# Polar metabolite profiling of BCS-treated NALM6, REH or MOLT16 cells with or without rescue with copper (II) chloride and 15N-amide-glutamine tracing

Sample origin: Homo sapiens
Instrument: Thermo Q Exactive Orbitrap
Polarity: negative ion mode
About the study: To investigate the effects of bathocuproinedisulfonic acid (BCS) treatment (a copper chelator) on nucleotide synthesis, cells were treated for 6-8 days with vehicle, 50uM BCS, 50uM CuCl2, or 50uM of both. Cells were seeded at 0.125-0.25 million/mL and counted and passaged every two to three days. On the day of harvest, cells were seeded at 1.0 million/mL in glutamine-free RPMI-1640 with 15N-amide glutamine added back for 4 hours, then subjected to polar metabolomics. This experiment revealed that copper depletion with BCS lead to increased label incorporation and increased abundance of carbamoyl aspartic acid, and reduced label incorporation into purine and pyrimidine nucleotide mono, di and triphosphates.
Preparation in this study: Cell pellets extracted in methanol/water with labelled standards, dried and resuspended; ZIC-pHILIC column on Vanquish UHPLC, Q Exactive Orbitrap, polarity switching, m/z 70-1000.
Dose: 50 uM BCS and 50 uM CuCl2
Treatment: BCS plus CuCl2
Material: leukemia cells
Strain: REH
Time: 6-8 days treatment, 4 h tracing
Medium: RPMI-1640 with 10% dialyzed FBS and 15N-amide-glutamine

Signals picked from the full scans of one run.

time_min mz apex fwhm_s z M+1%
5.22 262.984 3.1e6 10 - -
5.25 258.092 9.2e6 44 - -
5.25 171.016 7.9e6 102 - -
5.25 277.991 4.5e6 8 - -
5.25 258.008 3.9e6 38 - -
5.25 205.975 3.7e6 39 - -
5.25 394.924 3.2e6 35 - -
5.25 395.016 2.8e6 17 - -
5.27 257.968 2.4e7 100 - -
5.27 135.988 9.0e6 62 - -
5.27 257.960 5.2e6 35 - -
5.27 138.993 3.6e6 6 - -
5.27 259.971 3.2e6 17 - -
5.27 168.047 2.8e6 22 - -
5.29 261.219 4.0e6 103 - -
5.30 140.983 2.4e7 109 - -
5.30 257.971 2.0e7 97 - -
5.30 217.987 1.4e7 107 - -
5.30 153.994 1.2e7 4 - -
5.30 258.095 6.6e6 23 - -
5.30 198.003 4.3e6 64 - -
5.32 260.981 4.3e7 104 - -
5.32 352.971 1.8e7 100 - -
5.32 204.980 9.4e6 100 - -
5.32 257.874 9.0e6 11 - -
5.32 258.089 6.7e6 6 - -
5.34 212.985 8.6e6 91 - -
5.34 257.869 6.8e6 17 - -
5.34 305.971 5.7e6 63 - -
5.37 228.979 9.7e6 74 - -
5.37 261.997 5.4e6 40 - -
5.39 394.966 2.7e9 78 1 17
5.39 193.009 1.3e7 123 - -
5.39 395.174 5.8e6 26 - -
5.39 306.967 5.4e6 15 - -
5.42 303.975 5.9e7 108 - -
5.42 257.993 2.1e7 30 - -
5.42 308.991 9.2e6 30 - -
5.42 106.997 7.4e6 17 - -
5.42 185.970 5.6e6 113 - -
5.42 277.990 5.4e6 8 - -
5.42 189.980 2.8e6 6 - -
5.44 230.991 3.9e7 104 - -
5.44 261.981 2.9e7 104 1 11
5.44 242.983 2.3e7 100 - -
5.44 216.980 1.1e7 103 - -
5.44 171.989 9.4e6 29 - -
5.44 112.989 4.5e6 107 - -
5.46 152.990 2.2e8 119 1 5
5.46 169.993 1.7e8 107 - -
5.46 200.019 3.0e7 107 - -
5.46 301.012 7.6e6 95 - -
5.46 177.980 5.4e6 74 - -
5.46 202.988 4.0e6 58 - -
5.46 395.008 3.3e6 46 - -
5.48 260.993 3.1e7 71 - -
5.48 394.931 6.3e6 78 - -
5.49 139.991 4.1e7 107 - -
5.49 309.985 7.5e6 84 - -
5.49 197.482 5.1e6 25 - -
5.49 134.009 4.5e6 73 - -
5.49 184.024 4.4e6 12 - -
5.49 352.982 3.7e6 24 - -
5.49 153.990 3.3e6 15 - -
5.51 304.979 8.5e6 99 - -
5.51 398.968 5.4e6 25 - -
5.54 257.982 3.6e9 107 1 14
5.54 229.987 3.3e8 107 - -
5.54 110.993 7.3e7 7 - -
5.54 275.980 7.3e7 106 - -
5.54 273.977 7.3e7 106 - -
5.54 227.006 2.4e7 97 - -
5.54 201.993 1.1e7 100 - -
5.54 244.974 1.1e7 85 - -
5.54 175.011 8.8e6 65 - -
5.54 162.003 8.0e6 104 - -
5.54 154.997 3.8e6 7 - -
5.56 258.979 9.0e6 17 - -
5.56 138.988 5.3e8 109 - -
5.56 197.988 2.0e8 116 1 8
5.56 138.021 3.8e7 103 - -
5.56 196.980 3.8e7 112 - -
5.56 174.985 2.7e7 28 - -
5.56 213.993 2.7e7 112 - -
5.56 172.024 1.4e7 100 - -
5.56 170.996 1.2e7 104 - -
5.56 275.973 9.2e6 51 - -
5.56 232.994 5.0e6 74 - -
5.56 225.998 4.5e6 25 - -
5.56 394.764 3.7e6 28 - -
5.56 229.017 3.3e6 3 - -
5.56 176.985 2.8e6 17 - -
5.58 308.982 5.8e7 92 - -
5.58 394.993 1.6e7 76 - -
5.58 307.004 4.0e6 34 - -
5.58 205.988 2.6e7 102 - -
5.58 153.994 1.2e7 7 - -
5.58 274.981 1.1e7 96 - -
5.58 258.000 1.0e7 45 - -
5.58 151.982 9.1e6 35 - -
5.58 395.000 8.2e6 42 - -
5.58 277.976 7.5e6 103 - -
5.58 262.989 3.4e6 16 - -
5.61 124.000 1.0e7 44 - -
5.61 199.984 9.7e6 107 - -
5.61 111.996 6.1e6 99 - -
5.61 226.010 5.8e6 19 - -
5.61 398.956 5.7e6 44 - -
5.61 98.743 5.6e6 93 - -
5.61 394.752 4.3e6 19 - -
5.61 278.984 4.0e6 10 - -
5.63 306.986 6.6e8 93 1 13
5.63 276.988 4.2e7 28 - -
5.63 277.996 4.9e6 5 - -
5.63 321.986 3.6e6 3 - -
5.63 790.939 5.6e8 15 1 34
5.63 153.998 4.2e8 96 1 6
5.63 87.885 2.6e7 15 - -
5.63 87.884 8.6e6 15 - -
5.63 87.997 7.5e6 7 - -
5.63 94.996 4.3e6 10 - -
5.63 154.998 3.7e6 17 - -
5.63 88.107 3.1e6 9 - -
5.63 200.014 3.0e6 45 - -
5.66 106.997 6.3e6 10 - -
5.66 207.983 3.4e6 19 - -
5.68 257.873 7.9e6 6 1 21
5.68 258.095 4.5e6 6 - -
5.68 395.180 2.9e6 6 - -
5.68 261.991 2.8e6 15 - -
5.70 394.939 1.8e7 42 - -
5.71 394.944 1.6e7 9 - -
5.71 394.752 3.5e6 3 - -
5.71 394.924 3.2e6 3 - -
5.75 197.482 4.0e6 9 - -
5.75 138.993 3.0e6 9 - -
5.78 258.089 5.1e6 12 - -
5.78 272.003 3.9e6 13 - -
5.80 122.993 4.2e7 13 - -
5.80 106.997 3.1e6 7 - -
5.80 625.950 2.9e6 4 - -
5.80 148.996 2.8e6 36 - -
5.80 269.040 2.8e6 45 1 30
5.83 228.014 1.8e7 104 - -
5.83 257.873 4.6e6 5 - -
5.83 121.001 3.4e6 46 - -
5.85 89.025 5.7e6 39 - -
5.85 130.089 3.6e6 20 - -
5.92 594.979 3.4e6 6 - -
5.92 586.994 3.3e6 8 - -
5.92 167.006 6.3e6 23 - -
5.95 94.981 3.1e6 17 - -
5.97 138.004 1.2e7 26 1 8
5.97 181.993 1.2e7 44 - -
5.97 153.994 5.2e6 9 - -
5.97 335.017 4.8e6 13 - -
5.99 277.944 4.0e6 4 - -
5.99 625.950 3.8e6 3 1 27
5.99 364.992 3.7e6 3 1 21
6.00 394.759 2.8e6 7 - -
6.07 213.983 8.0e6 6 - -
6.07 245.972 5.1e6 3 - -
6.07 182.011 3.5e6 63 - -
6.09 395.968 3.0e8 4 - -
6.09 276.988 2.2e7 3 1 9
6.09 394.944 1.3e7 3 - -
6.09 394.939 1.0e7 4 - -
6.09 426.938 9.4e6 4 1 20
6.09 391.034 4.0e6 3 - -
6.09 394.758 3.3e6 2 - -
6.09 111.010 3.0e6 10 - -
6.09 586.994 2.8e6 4 - -
6.14 153.994 3.8e6 9 - -
6.21 129.021 2.0e7 9 1 5
6.21 111.011 6.2e6 15 - -
6.24 99.009 6.7e6 19 - -
6.24 112.990 5.5e6 17 - -
6.24 190.037 3.9e6 12 - -
6.26 396.961 1.0e8 3 - -
6.26 276.988 9.9e6 3 1 9
6.26 426.938 8.8e6 3 1 16
6.26 394.944 6.1e6 3 - -
6.26 391.034 4.6e6 3 - -
6.26 586.994 3.8e6 3 1 20
6.26 594.979 2.8e6 3 - -
6.26 793.939 4.4e6 16 1 31
6.26 147.032 3.0e6 23 - -
6.29 129.021 1.9e7 6 - -
6.29 173.011 9.1e6 17 - -
6.29 143.000 6.7e6 23 1 11
6.38 191.021 6.6e6 23 - -
6.38 233.031 6.2e6 4 1 8
6.40 394.945 5.8e6 3 - -
6.40 391.034 4.8e6 3 - -
6.40 586.994 3.3e6 3 1 22
6.46 106.042 5.9e6 6 - -
6.51 275.014 8.6e6 7 1 14
6.53 362.994 1.1e7 7 1 16
6.53 391.034 2.8e6 4 1 11
6.58 106.042 7.4e6 6 - -
6.63 409.044 3.5e6 3 1 12
6.63 758.967 3.4e6 6 - -
6.63 175.026 3.2e6 6 - -
6.63 391.034 3.0e6 3 - -
6.70 394.987 2.8e6 6 - -
6.73 306.986 1.3e8 8 1 12
6.73 153.998 1.1e8 6 1 6
6.73 275.014 1.4e7 7 1 13
6.73 276.988 1.2e7 4 1 6
6.73 260.993 7.2e6 6 1 14
6.73 124.000 3.4e6 6 - -
6.77 396.961 5.8e7 9 - -
6.77 362.994 9.7e6 8 1 16
6.77 394.939 4.3e6 11 - -
6.77 394.945 3.5e6 12 - -
6.82 790.939 4.4e7 10 1 33
6.92 394.965 5.3e8 3 1 18
6.92 306.986 8.5e7 3 1 12
6.92 153.998 6.2e7 6 1 7
6.92 275.014 2.6e7 3 1 14
6.92 362.994 2.4e7 7 1 14
6.92 758.967 8.9e6 6 1 37
6.92 276.988 7.4e6 3 1 8
6.92 260.993 3.7e6 3 1 15
6.92 138.004 3.1e6 7 - -
6.92 269.040 3.0e6 3 1 12
6.92 245.016 2.8e6 3 - -
7.00 138.021 4.1e6 22 - -
7.12 394.966 2.9e8 4 1 17
7.12 306.986 4.4e7 3 1 12
7.12 153.998 2.8e7 6 1 6
7.12 790.939 1.6e7 6 1 35
7.12 758.967 6.3e6 6 1 32
7.12 259.985 6.1e6 3 - -
7.12 258.986 5.0e6 3 - -
7.12 276.988 3.9e6 3 1 10
7.14 275.014 1.8e7 7 1 13
7.14 362.994 1.7e7 8 1 15
7.14 382.966 3.4e6 3 1 13
7.22 364.992 5.3e7 7 1 15
7.22 173.010 2.4e7 7 1 7
7.22 75.009 1.3e7 4 - -
7.22 119.037 4.2e6 6 - -
7.22 382.966 3.6e6 4 1 14
7.22 128.037 3.2e6 7 1 4
7.22 163.026 2.9e6 6 - -
7.24 159.012 3.1e6 6 - -
7.24 114.058 3.1e6 16 1 5
7.37 391.034 1.3e7 3 1 14
7.37 75.009 1.1e7 7 1 2
7.37 274.001 5.5e6 4 1 12
7.37 390.038 3.4e6 3 - -
7.37 172.027 3.1e6 13 1 5
7.39 101.025 4.8e6 7 1 4
7.39 147.032 2.9e6 10 1 8
7.42 115.005 1.5e7 9 1 4
7.44 191.021 3.7e7 9 1 7
7.44 129.021 2.3e7 9 1 5
7.46 383.048 9.0e6 9 1 14
7.46 105.020 6.5e6 4 - -
7.49 257.982 2.8e7 6 1 14
7.56 105.020 1.8e7 6 - -
7.58 391.034 3.8e6 8 - -
7.59 259.985 5.5e6 6 - -
7.59 169.993 4.0e6 12 - -
7.59 259.978 3.9e6 6 - -
7.61 261.062 1.3e7 9 1 11
7.61 138.988 7.2e6 9 - -
7.61 152.990 3.9e6 12 - -
7.61 171.031 3.6e6 9 1 8
7.63 394.966 1.6e8 4 1 17
7.63 257.982 6.6e7 4 1 16
7.63 306.986 2.7e7 4 1 14
7.63 229.987 4.2e6 4 1 12
7.64 105.021 2.0e7 4 1 3
7.64 153.998 1.6e7 10 1 7
7.66 219.033 4.8e7 4 1 6
7.66 305.033 1.6e7 3 1 10
7.66 218.036 1.3e7 4 - -
7.66 375.075 5.6e6 3 1 13
7.66 304.037 4.3e6 3 - -
7.66 320.044 3.2e6 3 1 16
7.73 257.982 2.9e7 4 1 13
7.73 105.021 7.7e6 6 - -
7.78 261.062 7.2e6 4 1 11
7.78 305.033 6.6e6 3 1 9
7.78 391.034 3.9e6 3 1 13
7.78 394.966 9.6e7 3 1 16
7.78 257.982 3.1e7 3 1 13
7.78 306.986 1.6e7 3 1 12
7.78 790.939 2.9e6 4 1 31
7.81 138.988 4.3e6 7 - -
7.83 105.021 7.9e6 4 1 4
7.83 152.990 3.3e6 7 1 5
7.83 169.993 3.1e6 7 1 7
7.83 350.976 3.0e6 3 1 12
7.88 391.034 5.2e6 4 1 14
7.88 390.050 2.8e6 3 1 10
7.88 323.063 2.8e6 4 1 11
7.95 391.034 3.6e6 3 - -
7.96 130.016 1.7e7 24 - -
7.98 190.037 1.5e7 16 1 7
8.03 363.039 1.5e7 2 1 12
8.03 381.049 6.3e6 2 1 12
8.03 362.043 3.9e6 2 - -
8.03 378.049 3.8e6 5 1 11
8.03 277.038 3.7e6 2 1 10
8.03 362.055 3.4e6 2 1 12
8.03 350.976 4.4e6 3 - -
8.03 229.987 3.1e6 3 - -
8.06 335.044 6.2e7 2 1 11
8.06 334.047 1.6e7 2 - -
8.06 153.998 1.5e7 9 - -
8.06 307.048 7.1e6 2 1 11
8.06 152.990 4.8e6 10 1 7
8.07 394.965 8.1e7 3 1 16
8.07 306.986 1.3e7 3 1 12
8.08 257.982 5.0e7 3 1 15
8.08 138.988 9.9e6 7 - -
8.08 103.004 5.3e6 4 - -
8.08 169.993 5.2e6 9 - -
8.08 229.987 4.5e6 3 1 10
8.13 88.004 5.6e6 15 - -
8.15 94.981 5.1e6 6 - -
8.15 129.021 4.9e6 18 - -
8.15 147.032 3.1e6 18 - -
8.20 201.053 1.5e7 10 1 8
8.20 306.986 7.4e6 5 1 12
8.23 337.059 1.3e7 3 - -
8.25 103.004 7.4e7 6 1 3
8.30 309.064 1.2e7 7 - -
8.30 308.052 5.7e6 7 - -
8.30 308.067 2.9e6 8 - -
8.33 163.026 1.7e8 6 1 6
8.33 327.058 5.2e6 3 1 10
8.33 75.009 2.7e6 4 - -
8.35 394.966 2.8e8 3 1 18
8.35 307.048 5.7e7 8 - -
8.35 257.982 5.4e7 3 1 14
8.35 335.043 4.9e7 3 1 11
8.35 306.986 3.4e7 3 1 12
8.35 306.052 1.4e7 8 - -
8.35 334.047 1.3e7 3 - -
8.35 364.991 5.5e6 3 1 39
8.35 362.994 3.0e6 3 1 14
8.35 363.038 2.9e6 3 1 12
8.35 135.032 2.7e8 6 1 5
8.35 279.053 6.5e7 7 1 9
8.35 165.042 5.0e7 12 1 5
8.35 197.988 2.7e7 6 1 7
8.35 153.998 2.2e7 6 1 6
8.35 278.057 1.6e7 7 - -
8.35 138.987 6.0e6 4 - -
8.35 173.010 3.4e6 6 - -
8.35 169.993 3.2e6 6 - -
8.35 138.021 3.1e6 6 - -
8.49 335.044 2.1e7 3 - -
8.49 307.049 1.3e7 3 1 10
8.49 395.968 6.8e6 3 - -
8.49 279.054 6.2e6 3 1 11
8.49 396.961 3.4e6 3 1 20
8.49 306.053 3.1e6 6 - -
8.49 345.028 3.1e6 4 - -
8.50 87.009 8.0e6 4 - -
8.50 257.982 4.8e6 3 - -
8.50 144.008 3.0e6 6 - -
8.50 145.061 2.8e6 7 - -
8.52 99.009 8.9e6 4 - -
8.52 260.992 3.5e6 3 - -
8.57 335.043 2.7e7 6 1 10
8.57 289.038 6.7e6 10 1 10
8.57 334.047 6.4e6 9 - -
8.57 317.032 6.4e6 6 1 10
8.57 299.022 4.3e6 6 1 14
8.57 145.016 1.8e9 10 1 6
8.57 191.021 5.1e7 10 1 6
8.57 115.005 4.3e7 13 1 4
8.57 129.021 3.3e7 12 1 5
8.57 291.036 3.2e7 3 1 10
8.57 363.038 2.6e7 9 1 13
8.57 391.033 2.6e7 9 1 11
8.57 345.027 1.5e7 6 1 10
8.57 362.042 6.5e6 8 - -
8.57 390.037 6.2e6 9 - -
8.57 379.033 4.0e6 8 1 12
8.57 344.031 3.7e6 6 - -
8.64 394.965 9.2e7 3 1 16
8.64 291.036 2.3e7 6 - -
8.64 337.042 1.4e7 7 - -
8.64 306.986 1.3e7 3 1 13
8.64 257.982 1.3e7 3 1 12
8.64 147.020 8.7e6 7 - -
8.64 153.998 8.2e6 16 - -
8.64 145.022 5.7e6 6 - -
8.64 143.000 5.3e6 16 - -
8.64 383.048 4.4e6 12 - -
8.67 197.988 1.4e7 16 - -
8.67 190.037 1.1e7 6 - -
8.67 87.009 7.2e6 6 - -
8.67 94.981 5.2e6 10 - -
